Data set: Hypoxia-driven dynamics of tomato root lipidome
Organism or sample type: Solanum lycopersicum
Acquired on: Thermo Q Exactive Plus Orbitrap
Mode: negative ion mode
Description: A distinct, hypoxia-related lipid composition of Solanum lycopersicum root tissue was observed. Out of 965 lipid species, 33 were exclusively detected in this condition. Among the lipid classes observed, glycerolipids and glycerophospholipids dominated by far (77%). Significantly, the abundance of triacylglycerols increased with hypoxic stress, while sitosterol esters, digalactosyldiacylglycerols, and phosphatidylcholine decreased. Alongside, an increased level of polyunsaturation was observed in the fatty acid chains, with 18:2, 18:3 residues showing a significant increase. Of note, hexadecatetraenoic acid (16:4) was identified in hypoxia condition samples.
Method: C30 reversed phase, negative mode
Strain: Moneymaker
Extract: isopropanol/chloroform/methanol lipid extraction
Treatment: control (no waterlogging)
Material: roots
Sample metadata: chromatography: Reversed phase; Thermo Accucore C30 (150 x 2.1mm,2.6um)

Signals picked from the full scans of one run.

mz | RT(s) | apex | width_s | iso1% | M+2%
455.238 | 268 | 4.7e5 | 24 | 27 | -
523.225 | 268 | 4.2e5 | 26 | 32 | -
467.270 | 268 | 2.9e5 | 26 | 41 | -
163.032 | 268 | 2.5e5 | 27 | - | -
569.215 | 270 | 2.1e5 | 26 | 44 | -
115.960 | 270 | 2.0e5 | 17 | - | -
144.917 | 270 | 1.0e5 | 16 | - | -
581.263 | 270 | 7.2e4 | 24 | - | -
100.925 | 272 | 5.9e5 | 6 | - | -
397.275 | 272 | 1.9e5 | 26 | 38 | -
664.187 | 272 | 5.6e4 | 11 | - | -
504.204 | 273 | 4.1e5 | 27 | 34 | -
618.197 | 273 | 1.0e5 | 22 | - | -
473.209 | 273 | 6.6e4 | 11 | - | -
471.381 | 275 | 1.3e5 | 29 | 28 | -
579.327 | 276 | 2.9e5 | 14 | 44 | -
693.304 | 276 | 2.7e5 | 14 | 56 | 17
372.125 | 278 | 6.2e5 | 24 | 25 | -
327.127 | 278 | 4.7e5 | 22 | - | -
647.314 | 278 | 3.7e5 | 14 | 39 | 11
116.924 | 278 | 1.2e5 | 20 | - | -
112.988 | 278 | 1.1e5 | 57 | - | -
370.130 | 278 | 8.5e4 | 21 | - | -
193.931 | 278 | 8.1e4 | 22 | - | -
486.102 | 278 | 7.5e4 | 24 | - | -
113.023 | 279 | 1.8e5 | 11 | - | -
249.978 | 279 | 1.4e5 | 130 | - | -
115.915 | 281 | 1.9e5 | 24 | - | -
158.968 | 281 | 1.2e5 | 40 | - | -
305.897 | 281 | 8.9e4 | 36 | - | -
100.925 | 283 | 5.7e5 | 16 | - | -
417.876 | 284 | 5.3e5 | 111 | 39 | -
115.941 | 284 | 7.4e4 | 129 | - | -
119.923 | 286 | 2.0e5 | 302 | - | -
116.886 | 286 | 9.6e4 | 24 | - | -
130.928 | 289 | 5.2e5 | 175 | - | -
359.217 | 289 | 4.7e5 | 25 | 26 | -
116.923 | 289 | 9.1e4 | 75 | - | -
100.929 | 289 | 6.7e4 | 73 | - | -
245.849 | 289 | 5.9e4 | 24 | - | -
370.297 | 291 | 7.6e4 | 8 | - | -
100.925 | 292 | 6.0e5 | 8 | - | -
115.879 | 292 | 2.0e5 | 24 | - | -
144.866 | 292 | 1.2e5 | 24 | - | -
112.945 | 292 | 9.8e4 | 24 | - | -
132.872 | 292 | 5.5e4 | 76 | - | -
568.363 | 294 | 1.2e5 | 14 | - | -
564.971 | 294 | 6.1e4 | 52 | - | -
481.284 | 295 | 2.4e5 | 13 | 21 | -
335.912 | 295 | 8.7e4 | 33 | - | -
115.915 | 297 | 2.1e5 | 36 | - | -
112.980 | 297 | 7.5e4 | 8 | - | -
452.151 | 297 | 6.8e4 | 11 | - | -
115.961 | 298 | 1.5e5 | 9 | - | -
119.931 | 298 | 1.0e5 | 51 | - | -
144.980 | 298 | 8.4e4 | 8 | - | -
116.969 | 298 | 7.4e4 | 17 | - | -
562.974 | 298 | 6.5e4 | 38 | 47 | -
159.041 | 298 | 6.4e4 | 9 | - | -
398.140 | 300 | 2.2e5 | 13 | 20 | -
118.931 | 300 | 1.6e5 | 353 | - | -
353.143 | 302 | 1.2e5 | 25 | - | -
535.300 | 302 | 9.7e4 | 16 | 28 | -
144.916 | 303 | 1.3e5 | 125 | - | -
144.917 | 303 | 1.1e5 | 25 | - | -
112.980 | 303 | 9.4e4 | 27 | - | -
115.940 | 303 | 6.4e4 | 11 | - | -
176.912 | 305 | 2.6e5 | 8 | - | -
144.979 | 305 | 1.2e5 | 30 | - | -
295.867 | 305 | 7.8e4 | 8 | - | -
101.923 | 306 | 1.9e5 | 78 | - | -
480.310 | 306 | 1.2e5 | 11 | 24 | -
487.289 | 306 | 8.9e4 | 27 | - | -
443.824 | 306 | 7.9e4 | 21 | - | -
168.835 | 306 | 5.9e4 | 25 | - | -
116.887 | 310 | 9.8e4 | 22 | - | -
285.244 | 310 | 7.1e4 | 30 | - | -
260.905 | 310 | 6.7e4 | 14 | - | -
116.924 | 311 | 1.4e5 | 29 | - | -
158.908 | 311 | 1.3e5 | 30 | - | -
112.945 | 311 | 1.1e5 | 30 | - | -
437.258 | 313 | 1.3e5 | 13 | - | -
132.872 | 313 | 5.7e4 | 40 | - | -
100.925 | 314 | 6.1e5 | 13 | - | -
112.988 | 314 | 1.2e5 | 13 | - | -
159.041 | 314 | 1.2e5 | 14 | - | -
596.935 | 314 | 6.6e4 | 73 | - | -
197.081 | 316 | 5.5e4 | 48 | - | -
321.814 | 317 | 7.4e4 | 16 | - | -
445.820 | 317 | 6.6e4 | 6 | - | -
115.915 | 321 | 2.4e5 | 52 | - | -
144.916 | 321 | 1.2e5 | 38 | - | -
193.931 | 321 | 8.9e4 | 11 | - | -
150.990 | 321 | 7.0e4 | 47 | - | -
610.950 | 321 | 6.6e4 | 62 | - | -
612.948 | 321 | 5.6e4 | 62 | - | -
217.854 | 322 | 1.5e5 | 366 | - | -
166.978 | 322 | 7.4e4 | 6 | - | -
598.932 | 322 | 7.1e4 | 55 | - | -
132.917 | 322 | 6.7e4 | 22 | - | -
159.982 | 324 | 6.6e4 | 11 | - | -
475.285 | 325 | 9.5e4 | 13 | 40 | -
130.928 | 327 | 5.2e5 | 100 | - | -
135.894 | 327 | 3.2e5 | 36 | - | -
113.023 | 327 | 2.0e5 | 49 | - | -
148.938 | 327 | 1.7e5 | 242 | - | -
137.891 | 327 | 1.1e5 | 33 | - | -
170.832 | 327 | 1.1e5 | 13 | - | -
134.896 | 327 | 6.2e4 | 36 | - | -
172.830 | 327 | 5.5e4 | 6 | - | -
100.925 | 329 | 6.2e5 | 19 | - | -
132.899 | 329 | 1.3e5 | 24 | - | -
340.237 | 329 | 8.6e4 | 35 | - | -
176.912 | 330 | 3.0e5 | 6 | - | -
115.960 | 330 | 2.4e5 | 28 | - | -
158.968 | 330 | 2.3e5 | 46 | - | -
159.039 | 330 | 1.9e5 | 27 | 13 | -
375.275 | 330 | 1.8e5 | 11 | 23 | -
158.969 | 330 | 1.8e5 | 44 | - | -
385.233 | 330 | 1.1e5 | 11 | - | -
115.941 | 330 | 9.9e4 | 96 | - | -
496.973 | 330 | 9.3e4 | 27 | - | -
428.187 | 330 | 8.8e4 | 24 | - | -
383.259 | 330 | 8.2e4 | 21 | - | -
429.195 | 330 | 8.2e4 | 24 | - | -
484.955 | 330 | 6.2e4 | 43 | - | -
158.983 | 332 | 9.4e4 | 33 | - | -
498.970 | 332 | 8.7e4 | 24 | - | -
132.972 | 332 | 6.4e4 | 65 | - | -
100.965 | 332 | 6.2e4 | 60 | - | -
279.233 | 333 | 2.9e5 | 21 | 16 | -
325.239 | 333 | 1.3e5 | 14 | - | -
422.161 | 333 | 8.3e4 | 14 | - | -
112.990 | 333 | 7.2e4 | 25 | - | -
248.960 | 333 | 6.5e4 | 22 | - | -
538.133 | 335 | 1.2e5 | 22 | - | -
419.238 | 335 | 6.8e4 | 9 | - | -
115.915 | 336 | 2.0e5 | 25 | - | -
116.924 | 336 | 1.2e5 | 6 | - | -
115.880 | 338 | 2.0e5 | 16 | - | -
112.946 | 338 | 1.3e5 | 19 | - | -
313.239 | 338 | 1.1e5 | 33 | - | -
132.873 | 338 | 6.0e4 | 76 | - | -
197.951 | 341 | 1.8e5 | 17 | - | -
386.140 | 341 | 1.7e5 | 11 | - | -
341.143 | 341 | 1.5e5 | 14 | - | -
115.878 | 343 | 1.5e5 | 14 | - | -
158.908 | 343 | 8.3e4 | 11 | - | -
120.921 | 343 | 6.0e4 | 57 | - | -
100.925 | 344 | 5.7e5 | 6 | - | -
115.960 | 344 | 2.1e5 | 25 | - | -
411.248 | 346 | 2.9e5 | 13 | 33 | -
116.924 | 346 | 1.3e5 | 13 | - | -
117.924 | 347 | 3.0e5 | 105 | - | -
265.145 | 347 | 1.1e5 | 9 | - | -
116.931 | 347 | 9.8e4 | 71 | - | -
408.335 | 347 | 9.5e4 | 14 | - | -
533.215 | 347 | 6.2e4 | 13 | - | -
576.990 | 347 | 5.6e4 | 55 | - | -
115.915 | 349 | 2.0e5 | 31 | - | -
144.866 | 349 | 1.2e5 | 27 | - | -
487.225 | 349 | 8.8e4 | 24 | - | -
604.181 | 349 | 7.7e4 | 8 | - | -
101.923 | 352 | 2.2e5 | 112 | - | -
473.284 | 352 | 1.4e5 | 24 | - | -
144.979 | 352 | 1.2e5 | 65 | - | -
194.035 | 354 | 1.4e5 | 616 | - | -
100.925 | 355 | 6.0e5 | 8 | - | -
132.928 | 355 | 6.4e4 | 14 | - | -
112.946 | 357 | 1.2e5 | 21 | - | -
607.358 | 357 | 7.4e4 | 24 | - | -
561.352 | 359 | 1.7e5 | 36 | 44 | -
448.156 | 359 | 1.2e5 | 25 | 31 | -
144.916 | 359 | 1.2e5 | 35 | - | -
144.866 | 359 | 1.1e5 | 46 | - | -
193.931 | 359 | 7.1e4 | 38 | - | -
144.928 | 362 | 1.3e5 | 71 | - | -
403.158 | 362 | 6.5e4 | 22 | - | -
116.932 | 365 | 9.9e4 | 9 | - | -
665.358 | 367 | 5.6e4 | 8 | - | -
230.986 | 369 | 1.1e5 | 8 | - | -
234.820 | 369 | 6.0e4 | 39 | - | -
517.333 | 373 | 7.1e4 | 11 | - | -
163.896 | 374 | 7.4e4 | 33 | - | -
115.915 | 376 | 2.2e5 | 62 | - | -
685.441 | 376 | 5.8e4 | 31 | 58 | -
116.924 | 377 | 1.2e5 | 30 | - | -
144.867 | 379 | 9.9e4 | 55 | - | -
419.875 | 379 | 8.5e4 | 25 | - | -
377.273 | 379 | 8.4e4 | 8 | 24 | -
335.912 | 379 | 8.4e4 | 52 | - | -
127.039 | 379 | 7.5e4 | 41 | - | -
132.973 | 379 | 5.6e4 | 28 | - | -
459.291 | 381 | 4.2e5 | 20 | 48 | 10
132.927 | 381 | 6.5e4 | 17 | - | -
358.826 | 382 | 7.1e4 | 84 | - | -
371.886 | 382 | 6.2e4 | 58 | - | -
112.944 | 384 | 8.9e4 | 19 | - | -
599.368 | 387 | 9.8e4 | 21 | 49 | -
287.904 | 387 | 9.0e4 | 60 | - | -
